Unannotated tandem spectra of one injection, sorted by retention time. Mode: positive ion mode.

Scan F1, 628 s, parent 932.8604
mz_array = np.array([932.856, 102.129, 603.531, 88.113, 623.493, 605.547, 627.531, 915.861, 625.510, 341.307, 577.539, 577.515, 897.867, 551.477, 651.530, 623.528, 601.501, 929.837, 915.787, 914.869, 907.754])
intensity_array = np.array([100, 15, 11, 10, 4, 3, 3, 3, 3, 2, 1, 1, 1, 1, 1, 1, 1, 1, 1, 1, 1])

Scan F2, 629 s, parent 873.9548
mz_array = np.array([575.501, 576.507, 601.516, 577.517, 786.601, 600.503, 856.737, 599.505, 574.487, 602.518, 578.527, 857.759, 603.538, 184.073, 772.755, 578.505, 313.273, 575.595, 856.775, 604.523])
intensity_array = np.array([100, 78, 62, 62, 49, 43, 29, 26, 17, 13, 10, 10, 8, 7, 7, 7, 6, 5, 4, 4])

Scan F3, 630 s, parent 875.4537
mz_array = np.array([601.516, 575.501, 577.516, 602.520, 576.505, 578.520, 857.754, 603.531])
intensity_array = np.array([100, 95, 87, 17, 16, 15, 10, 9])

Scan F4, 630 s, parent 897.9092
mz_array = np.array([577.521, 601.520, 575.506, 810.591, 598.585, 576.502, 578.524, 600.602, 897.897, 602.535, 880.742, 810.620, 603.527, 894.918, 264.266, 624.511, 615.626, 597.497, 616.640, 600.501, 598.479, 880.853, 252.275, 894.817, 796.608])
intensity_array = np.array([100, 66, 64, 47, 47, 43, 38, 31, 23, 19, 16, 15, 12, 12, 11, 10, 9, 8, 6, 6, 6, 6, 5, 5, 4])

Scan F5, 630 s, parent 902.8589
mz_array = np.array([603.525, 602.520, 605.539, 604.536, 601.513, 885.778, 600.504, 599.501, 629.539, 867.767, 628.536])
intensity_array = np.array([100, 84, 70, 65, 45, 41, 19, 6, 6, 5, 4])

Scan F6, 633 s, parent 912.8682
mz_array = np.array([591.533, 894.854, 615.532, 895.772, 613.514, 599.500, 632.633, 625.514, 630.613, 614.621, 264.268, 287.235, 601.519, 565.518, 339.288, 269.228, 639.526, 203.177, 627.525, 327.290, 593.549, 617.544, 905.747, 611.497])
intensity_array = np.array([100, 56, 37, 35, 29, 27, 26, 24, 16, 13, 11, 10, 8, 6, 6, 6, 6, 5, 5, 5, 5, 5, 4, 4])

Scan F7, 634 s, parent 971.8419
mz_array = np.array([88.113, 89.116, 906.627, 894.619, 864.543, 621.279, 954.828, 954.802, 876.593, 864.566])
intensity_array = np.array([100, 11, 9, 7, 6, 6, 5, 5, 5, 4])

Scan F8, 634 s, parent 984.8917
mz_array = np.array([984.886, 102.129, 88.113, 577.533, 601.513, 589.513, 603.530, 850.830, 967.784, 967.815])
intensity_array = np.array([100, 26, 4, 2, 2, 1, 1, 1, 1, 1])

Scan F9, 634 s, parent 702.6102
mz_array = np.array([383.363, 369.351, 381.348, 702.602, 355.068, 445.106, 429.094, 147.119, 229.195, 161.134, 257.229, 135.120, 175.147, 165.166])
intensity_array = np.array([100, 91, 75, 29, 21, 16, 12, 10, 9, 8, 7, 6, 4, 4])

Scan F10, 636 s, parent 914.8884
mz_array = np.array([615.533, 617.548, 601.516, 897.786, 896.881, 627.533, 603.534, 599.501, 591.533, 634.644, 632.630, 589.513, 629.547, 613.519])
intensity_array = np.array([100, 94, 75, 25, 18, 15, 15, 14, 12, 11, 10, 9, 7, 6])

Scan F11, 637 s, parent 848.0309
mz_array = np.array([551.497, 759.562, 760.592, 760.578, 566.578, 548.574])
intensity_array = np.array([100, 44, 37, 33, 25, 19])

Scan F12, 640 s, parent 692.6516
mz_array = np.array([370.355, 371.358, 369.351])
intensity_array = np.array([100, 61, 46])

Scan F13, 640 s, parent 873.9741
mz_array = np.array([574.598, 576.506, 856.840, 856.739, 786.608, 600.506, 252.266, 576.593, 575.506, 594.635, 576.550, 573.488, 600.605, 599.500, 578.514, 552.505, 786.576, 575.474, 575.532, 574.483, 574.556, 856.877, 574.498])
intensity_array = np.array([100, 75, 72, 64, 61, 52, 29, 29, 26, 16, 16, 13, 11, 11, 11, 11, 9, 8, 8, 8, 8, 5, 4])

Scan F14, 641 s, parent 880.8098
mz_array = np.array([880.807, 579.524, 580.527, 581.530, 606.542, 605.539, 578.522, 607.544, 604.537, 577.513, 603.531, 609.565, 582.552, 576.505])
intensity_array = np.array([100, 29, 24, 19, 18, 17, 13, 13, 8, 5, 1, 1, 1, 1])

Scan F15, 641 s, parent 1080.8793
mz_array = np.array([391.283, 369.354, 690.606, 1080.887, 195.039, 1063.940, 985.757, 149.022, 408.312])
intensity_array = np.array([100, 28, 28, 23, 14, 12, 7, 7, 5])

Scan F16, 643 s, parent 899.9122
mz_array = np.array([369.351, 882.869, 600.600, 600.496, 601.521, 602.507, 812.610, 812.584, 602.536, 578.506, 882.804, 600.630, 287.271, 259.243, 233.214, 203.177, 161.125])
intensity_array = np.array([100, 45, 34, 32, 26, 21, 20, 15, 14, 10, 10, 8, 7, 7, 5, 5, 4])

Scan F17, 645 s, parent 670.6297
mz_array = np.array([371.356, 372.359, 370.351, 670.632, 373.360, 369.347, 369.371, 162.133, 259.240, 363.304])
intensity_array = np.array([100, 86, 79, 57, 22, 9, 9, 7, 7, 5])

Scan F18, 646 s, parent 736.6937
mz_array = np.array([88.113, 736.689, 701.563, 611.260, 719.578, 719.493, 671.339])
intensity_array = np.array([100, 60, 52, 21, 12, 10, 8])

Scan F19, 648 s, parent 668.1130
mz_array = np.array([370.355, 369.351])
intensity_array = np.array([100, 69])

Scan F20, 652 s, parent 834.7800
mz_array = np.array([834.785, 774.575, 577.512, 561.524, 537.521, 184.072, 535.510, 369.349, 575.508, 563.551, 345.206, 370.358, 551.499, 575.485, 605.549, 346.217, 563.526, 715.452, 591.546, 371.098, 549.482, 359.195, 775.554, 817.770, 747.598])
intensity_array = np.array([100, 72, 66, 58, 53, 23, 21, 16, 14, 12, 11, 11, 11, 11, 10, 10, 10, 6, 6, 5, 5, 4, 4, 3, 3])

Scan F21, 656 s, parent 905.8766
mz_array = np.array([606.552, 604.535, 605.547, 603.531, 608.564, 632.567, 607.561, 578.520])
intensity_array = np.array([100, 78, 57, 46, 16, 11, 9, 7])

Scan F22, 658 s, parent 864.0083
mz_array = np.array([564.540, 590.554, 563.539, 589.554, 846.793, 578.518, 577.515])
intensity_array = np.array([100, 79, 50, 34, 19, 15, 13])

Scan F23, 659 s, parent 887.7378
mz_array = np.array([887.747, 871.760, 871.789, 602.527, 601.527, 566.559, 579.532, 604.532, 268.298, 827.462, 786.598, 237.080])
intensity_array = np.array([100, 63, 32, 19, 15, 9, 7, 4, 4, 3, 3, 3])

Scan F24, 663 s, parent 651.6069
mz_array = np.array([651.600, 369.350, 363.323, 375.321, 389.342, 81.070, 151.147, 233.227])
intensity_array = np.array([100, 45, 28, 8, 4, 2, 2, 2])

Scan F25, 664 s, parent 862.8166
mz_array = np.array([589.552, 862.815, 563.535, 565.556, 845.783, 575.503, 603.532, 577.515, 561.523, 591.570, 591.540])
intensity_array = np.array([100, 88, 83, 63, 21, 17, 16, 16, 13, 6, 5])

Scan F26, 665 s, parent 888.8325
mz_array = np.array([888.826, 589.553, 591.569, 601.511, 871.806, 615.570, 603.531, 587.534, 593.574, 787.604])
intensity_array = np.array([100, 75, 64, 13, 12, 11, 9, 5, 4, 3])

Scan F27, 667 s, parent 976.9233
mz_array = np.array([976.919, 88.113, 633.579, 631.546, 605.531, 635.613, 605.556, 577.524, 604.546, 679.589, 659.596, 352.352, 575.497, 633.606, 958.733, 603.518, 843.720, 677.620, 911.452, 603.537, 631.578, 59.063])
intensity_array = np.array([100, 15, 4, 3, 3, 2, 2, 2, 2, 2, 1, 1, 1, 1, 1, 1, 1, 1, 1, 1, 1, 1])

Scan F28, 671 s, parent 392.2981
mz_array = np.array([149.023, 150.027, 167.034, 280.162, 168.034, 271.942, 71.087, 279.163, 57.075])
intensity_array = np.array([100, 58, 21, 11, 6, 6, 5, 4, 4])

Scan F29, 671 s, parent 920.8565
mz_array = np.array([843.716, 920.856, 621.580, 647.589, 619.565, 577.518, 605.551])
intensity_array = np.array([100, 68, 14, 11, 7, 7, 5])

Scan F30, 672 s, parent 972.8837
mz_array = np.array([972.892, 673.611, 603.530, 675.624, 699.623, 601.520, 671.598, 575.503, 605.544, 675.656, 577.523, 672.584, 963.853, 955.861, 969.711, 674.614, 963.816, 832.803])
intensity_array = np.array([100, 30, 27, 7, 5, 4, 4, 3, 3, 3, 3, 3, 2, 2, 2, 2, 1, 1])

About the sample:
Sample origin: Homo sapiens
This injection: material: plasma; clinical group: metabolic syndrome; time: visit 3
Data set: Metabolomics Workbench ST000663 - GNPS - Metabolic Syndrome Plasma Lipidomics
Repository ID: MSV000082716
